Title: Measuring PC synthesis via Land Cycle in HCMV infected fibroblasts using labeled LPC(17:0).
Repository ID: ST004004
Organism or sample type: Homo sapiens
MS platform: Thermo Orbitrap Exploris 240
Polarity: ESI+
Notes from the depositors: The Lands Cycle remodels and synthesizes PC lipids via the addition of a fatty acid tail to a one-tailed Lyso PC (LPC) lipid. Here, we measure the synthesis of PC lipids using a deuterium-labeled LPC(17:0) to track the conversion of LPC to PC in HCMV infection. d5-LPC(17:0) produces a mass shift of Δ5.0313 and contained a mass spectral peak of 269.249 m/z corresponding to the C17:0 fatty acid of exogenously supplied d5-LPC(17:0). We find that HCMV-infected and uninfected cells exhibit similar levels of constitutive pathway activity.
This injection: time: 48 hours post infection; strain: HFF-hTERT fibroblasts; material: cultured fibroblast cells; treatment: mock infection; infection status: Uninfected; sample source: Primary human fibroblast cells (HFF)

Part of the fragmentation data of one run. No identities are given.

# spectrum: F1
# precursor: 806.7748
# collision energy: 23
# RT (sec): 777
        mz  Intensity
---------------------
  102.1279        100
  208.9907         42
  221.2481         38
  425.3661         40
  444.2417         40
  731.4337         41

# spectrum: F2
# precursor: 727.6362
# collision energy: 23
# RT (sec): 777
        mz  Intensity
---------------------
   89.0298          1
  102.1277          5
  359.2918         13
  369.3505          2
  612.3831          1
  727.6357        100

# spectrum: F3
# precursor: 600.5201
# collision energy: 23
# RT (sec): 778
        mz  Intensity
---------------------
   72.0333         55
   77.9836         62
   88.9493         50
  133.0858        100
  302.6863         55
  389.0271         60
  527.6174         65

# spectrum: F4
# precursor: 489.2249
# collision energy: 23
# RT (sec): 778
        mz  Intensity
---------------------
   60.0120          1
  377.1870          1
  400.9860          1
  433.2527          1
  489.2251        100

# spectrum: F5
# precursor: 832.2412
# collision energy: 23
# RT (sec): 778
        mz  Intensity
---------------------
  221.0848         11
  239.0949         16
  281.0517         18
  295.1033          8
  299.0608         34
  355.0703        100
  415.0369         25
  429.0891         13
  503.1061         14
  695.2960          7

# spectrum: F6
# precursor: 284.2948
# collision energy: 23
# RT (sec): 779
        mz  Intensity
---------------------
  284.2946        100

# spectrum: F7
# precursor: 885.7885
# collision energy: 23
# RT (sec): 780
        mz  Intensity
---------------------
  163.0704          1
  173.8952          1
  216.1862          1
  397.2249          1
  579.5321          1
  601.5158          4
  627.1683          1
  629.5462          2
  721.8688          1
  885.7874        100

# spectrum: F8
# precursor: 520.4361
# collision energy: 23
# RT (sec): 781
        mz  Intensity
---------------------
  129.0538         84
  166.0218        100
  403.2311         97
  480.7212         90

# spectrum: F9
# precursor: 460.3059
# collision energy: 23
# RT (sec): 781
        mz  Intensity
---------------------
   72.9094         92
   86.8934        100
  207.1206         80
  218.8515         91
  260.0509         88
  407.9187         88

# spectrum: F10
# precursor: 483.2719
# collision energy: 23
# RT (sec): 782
        mz  Intensity
---------------------
  103.1137         32
  107.9669         62
  133.0859         69
  140.8535         22
  177.1121         30
  273.2431         46
  385.9604         36
  399.1773        100

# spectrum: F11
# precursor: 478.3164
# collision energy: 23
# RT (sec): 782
        mz  Intensity
---------------------
   53.0410         95
  131.0702        100
  274.9349         92
  280.9705         97
  329.2319         87
  354.2258         89

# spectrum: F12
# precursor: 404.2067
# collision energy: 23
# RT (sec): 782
        mz  Intensity
---------------------
  152.9837         66
  172.8232         82
  333.0092        100
  404.2077         77

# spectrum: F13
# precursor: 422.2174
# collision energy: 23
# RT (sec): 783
        mz  Intensity
---------------------
   82.0920        100
  353.3388         90
  398.3950         87

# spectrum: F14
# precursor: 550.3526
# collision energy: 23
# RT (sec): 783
        mz  Intensity
---------------------
  133.1407         70
  189.1320         76
  197.0237         72
  206.1859        100
  210.2319         67
  233.7494         79
  291.0978         75
  337.2963         68
  341.8531         74
  479.4754         68

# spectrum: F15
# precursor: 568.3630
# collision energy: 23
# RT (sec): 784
        mz  Intensity
---------------------
   78.1110         43
  141.1310         45
  191.7864         41
  194.0277         42
  202.0889         81
  205.1313         44
  312.8540         50
  408.9089         53
  470.0252         41
  483.2716        100

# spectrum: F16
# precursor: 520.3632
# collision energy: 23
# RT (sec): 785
        mz  Intensity
---------------------
   71.0842        100
  130.0407         82
  141.0439         92
  200.2109         79
  236.7310         77
  255.1027         85
  286.8484         86
  371.3159         85
  390.7410         85

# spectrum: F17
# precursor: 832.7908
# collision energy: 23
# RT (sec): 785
        mz  Intensity
---------------------
  102.1276         34
  221.0851         23
  239.0953         22
  281.0510         13
  299.0613         32
  355.0697        100
  356.0706         30
  359.0282         11
  415.0368         18
  429.0878         14

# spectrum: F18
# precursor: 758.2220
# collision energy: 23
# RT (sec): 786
        mz  Intensity
---------------------
  221.0845         17
  225.0428         12
  239.0951         20
  281.0509         36
  299.0617        100
  355.0702         38
  359.0284         32
  415.0366         38
  429.0884         57
  503.1076         52

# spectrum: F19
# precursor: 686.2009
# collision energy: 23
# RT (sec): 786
        mz  Intensity
---------------------
  355.0706         34
  356.0704         20
  357.0675         37
  359.0286         21
  360.0292         15
  361.0254         25
  429.0887         45
  430.0889         39
  431.0866        100
  686.2015         12

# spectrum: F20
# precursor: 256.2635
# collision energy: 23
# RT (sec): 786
        mz  Intensity
---------------------
  256.1865          1
  256.2632        100

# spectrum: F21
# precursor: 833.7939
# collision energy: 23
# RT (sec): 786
        mz  Intensity
---------------------
  102.1277         42
  221.0839         22
  239.0951         20
  299.0619         48
  300.0616         19
  355.0698        100
  356.0700         59
  357.0689         29
  415.0366         20
  429.0899         17

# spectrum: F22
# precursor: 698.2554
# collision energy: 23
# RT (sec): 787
        mz  Intensity
---------------------
  102.1275        100
  221.0838         39
  225.0415         24
  239.0952         64
  295.1028         94
  299.0627         25
  369.1218         73
  397.3323         42
  509.4550         41
  537.4860         34

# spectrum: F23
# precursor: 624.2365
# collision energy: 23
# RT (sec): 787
        mz  Intensity
---------------------
  126.8279         43
  221.0848         57
  239.0958         58
  284.9553         47
  295.1033        100
  297.2873         51
  324.8908         54
  563.4734         44

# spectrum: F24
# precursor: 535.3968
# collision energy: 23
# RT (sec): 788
        mz  Intensity
---------------------
   63.0832          1
   81.8724          1
  243.9390          1
  281.0512          1
  299.0618          4
  503.1066          2
  535.3965        100

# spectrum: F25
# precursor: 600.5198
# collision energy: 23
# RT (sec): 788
        mz  Intensity
---------------------
  242.9772         95
  310.3666         97
  409.8805        100
  564.3960         95

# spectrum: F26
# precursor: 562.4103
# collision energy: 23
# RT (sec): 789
        mz  Intensity
---------------------
  192.8740         76
  266.3266         83
  373.8188         68
  475.0016         67
  476.0022         69
  477.3597         75
  488.5016         69
  495.1358        100

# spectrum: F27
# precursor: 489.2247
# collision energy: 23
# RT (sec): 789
        mz  Intensity
---------------------
   55.0632          1
   73.8851          1
   74.0353          1
  100.0897          1
  243.7800          1
  372.0588          1
  377.1877          2
  415.7887          1
  433.2498          1
  489.2252        100

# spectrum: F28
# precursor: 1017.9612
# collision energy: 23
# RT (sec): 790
        mz  Intensity
---------------------
  221.0847         22
  223.0633         19
  239.0957         35
  281.0509         20
  299.0627         39
  355.0697        100
  359.0277         21
  429.0894         32
  430.0920         18
  809.3572         16

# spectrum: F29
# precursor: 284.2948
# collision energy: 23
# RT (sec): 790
        mz  Intensity
---------------------
  284.2947        100

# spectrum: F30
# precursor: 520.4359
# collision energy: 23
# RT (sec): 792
        mz  Intensity
---------------------
  130.0503         91
  266.7350         94
  295.7113        100
  475.0876         89

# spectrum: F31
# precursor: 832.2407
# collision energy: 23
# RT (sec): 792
        mz  Intensity
---------------------
  221.0844         16
  239.0953         12
  281.0511         12
  299.0620         24
  355.0699        100
  359.0294          6
  415.0369         15
  429.0889         16
  518.7899          6
  761.5937          6

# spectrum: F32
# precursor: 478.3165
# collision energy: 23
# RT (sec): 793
        mz  Intensity
---------------------
   51.0382         78
   56.0608         87
   64.8926         94
  195.1535        100
  312.3480         80

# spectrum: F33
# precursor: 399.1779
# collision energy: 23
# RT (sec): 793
        mz  Intensity
---------------------
  116.1069          1
  134.1175          1
  380.3524          1
  381.3557          1
  399.1776        100

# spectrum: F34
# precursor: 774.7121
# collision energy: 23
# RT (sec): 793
        mz  Intensity
---------------------
  101.1050         28
  145.0885         28
  159.1059         28
  160.8882         29
  174.8303         29
  184.0725         34
  208.2326         26
  221.0861         28
  369.3521        100
  417.6869         27

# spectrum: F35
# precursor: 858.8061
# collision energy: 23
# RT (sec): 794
        mz  Intensity
---------------------
  102.1276        100
  221.1053         16
  752.0137         16

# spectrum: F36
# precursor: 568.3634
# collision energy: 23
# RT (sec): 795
        mz  Intensity
---------------------
  107.9453         51
  121.0231         43
  174.8158         49
  210.2504         48
  309.7753         45
  383.1058         45
  483.2728        100

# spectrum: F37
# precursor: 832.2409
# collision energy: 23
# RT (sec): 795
        mz  Intensity
---------------------
  104.0289         13
  239.0949         23
  281.0509         14
  299.0619         23
  300.0624         13
  355.0699        100
  356.0702         83
  359.0287         16
  429.0889         13
  741.8903         12

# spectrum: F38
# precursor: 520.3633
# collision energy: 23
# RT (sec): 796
        mz  Intensity
---------------------
  112.1120         99
  113.8741         90
  124.8944         90
  260.8931        100
  381.3065         92

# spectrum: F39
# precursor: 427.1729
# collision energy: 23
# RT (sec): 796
        mz  Intensity
---------------------
   66.0687          2
  427.1725        100

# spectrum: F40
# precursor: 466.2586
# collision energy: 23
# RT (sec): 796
        mz  Intensity
---------------------
   55.0096         79
   98.9785         68
  180.1989         80
  246.7679         66
  381.1700        100
  438.9617         69

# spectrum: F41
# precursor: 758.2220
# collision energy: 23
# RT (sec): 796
        mz  Intensity
---------------------
  149.0451         11
  221.0850         13
  239.0949         19
  281.0510         36
  299.0616        100
  355.0703         49
  359.0282         38
  415.0364         44
  429.0884         63
  503.1075         57

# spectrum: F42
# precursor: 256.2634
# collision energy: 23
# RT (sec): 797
        mz  Intensity
---------------------
  256.1856          1
  256.2634        100

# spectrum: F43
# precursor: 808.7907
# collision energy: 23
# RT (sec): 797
        mz  Intensity
---------------------
  102.1279        100
  159.8510         51
  384.6773         50
  386.7009         51
  775.5306         57

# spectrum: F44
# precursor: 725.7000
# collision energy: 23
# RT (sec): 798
        mz  Intensity
---------------------
  102.1282        100
  111.8730         75
  130.8736         67
  167.1417         74
  412.1774         69
  420.9552         69

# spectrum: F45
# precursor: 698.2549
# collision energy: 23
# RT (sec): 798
        mz  Intensity
---------------------
  102.1276        100
  221.0849         37
  239.0950         49
  295.1031         48
  299.0616         23
  369.1221         57
  377.8650         18
  397.3313         26
  509.4567         42
  537.4891         29

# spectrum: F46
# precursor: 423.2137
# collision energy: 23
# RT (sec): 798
        mz  Intensity
---------------------
   76.9558          1
   89.0597          2
  111.0082          1
  161.9805          1
  170.7872          1
  230.0154          1
  258.9092          1
  423.2139        100

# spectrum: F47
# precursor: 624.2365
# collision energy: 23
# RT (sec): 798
        mz  Intensity
---------------------
   74.0880         52
  160.1290         53
  283.8323         54
  295.1035        100
  301.7715         57
  303.0265         50
  312.0327         47
  330.9311         49
  455.1764         50
  486.5385         61

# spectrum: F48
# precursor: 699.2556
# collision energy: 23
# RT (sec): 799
        mz  Intensity
---------------------
  102.1276        100
  221.0841         14
  239.0949         21
  295.1028         17
  440.2855         10
  453.3943         14
  509.4565         25
  510.4569         15
  537.4872         29
  596.4617         13

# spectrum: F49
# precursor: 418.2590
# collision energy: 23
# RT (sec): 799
        mz  Intensity
---------------------
   79.9332         87
   84.9580        100
   91.0065         97
  108.9648         79
  221.8318         88

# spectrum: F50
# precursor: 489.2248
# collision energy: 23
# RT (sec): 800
        mz  Intensity
---------------------
   74.9438          1
  185.2108          1
  192.7804          1
  267.7513          1
  296.9232          1
  377.1874          2
  418.9954          2
  433.2499          2
  438.9618          1
  489.2254        100

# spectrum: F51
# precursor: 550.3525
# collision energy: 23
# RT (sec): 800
        mz  Intensity
---------------------
  167.8411        100
  169.1883         91
  231.9625         94
  236.0588         89
  405.1894         96

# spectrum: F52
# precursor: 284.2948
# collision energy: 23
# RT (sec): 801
        mz  Intensity
---------------------
  284.2946        100

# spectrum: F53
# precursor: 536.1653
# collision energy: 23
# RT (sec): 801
        mz  Intensity
---------------------
  103.0143         24
  159.0038         21
  168.2158         20
  281.0509         26
  299.0627        100
  415.0369         64
  503.1025         33

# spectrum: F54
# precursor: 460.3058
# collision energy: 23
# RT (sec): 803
        mz  Intensity
---------------------
   55.0730         86
  104.0026         77
  158.0012         85
  342.4228         91
  375.7273         77
  394.3294        100

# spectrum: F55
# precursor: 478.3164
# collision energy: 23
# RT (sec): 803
        mz  Intensity
---------------------
   54.0759         85
  106.8730         93
  166.1500         87
  189.7885        100
  409.0855         90

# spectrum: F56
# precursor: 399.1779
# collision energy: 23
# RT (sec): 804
        mz  Intensity
---------------------
  116.1070          1
  134.1175          2
  381.3549          1
  399.1776        100

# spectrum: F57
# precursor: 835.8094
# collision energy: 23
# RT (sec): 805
        mz  Intensity
---------------------
   96.8720         45
  102.1277         87
  112.0440         52
  126.0284         46
  221.0860         62
  355.0711         61
  356.0727         72
  357.0679        100
  358.0711         50
  539.8502         53

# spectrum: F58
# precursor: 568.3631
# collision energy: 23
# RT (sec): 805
        mz  Intensity
---------------------
  139.8313         37
  142.0097         37
  270.9212         33
  483.2717        100

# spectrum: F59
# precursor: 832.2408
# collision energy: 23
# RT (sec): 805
        mz  Intensity
---------------------
  198.8960          5
  221.0841         10
  239.0945         11
  281.0517         11
  299.0618         21
  355.0701        100
  359.0305          6
  415.0357         11
  429.0895         17
  503.1086          8

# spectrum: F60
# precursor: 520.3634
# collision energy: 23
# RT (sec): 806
        mz  Intensity
---------------------
   60.0727         58
   92.1068         48
   96.0621         52
  152.9131         55
  202.0654        100
  287.3132         54
  408.8863         62
  467.2593         52
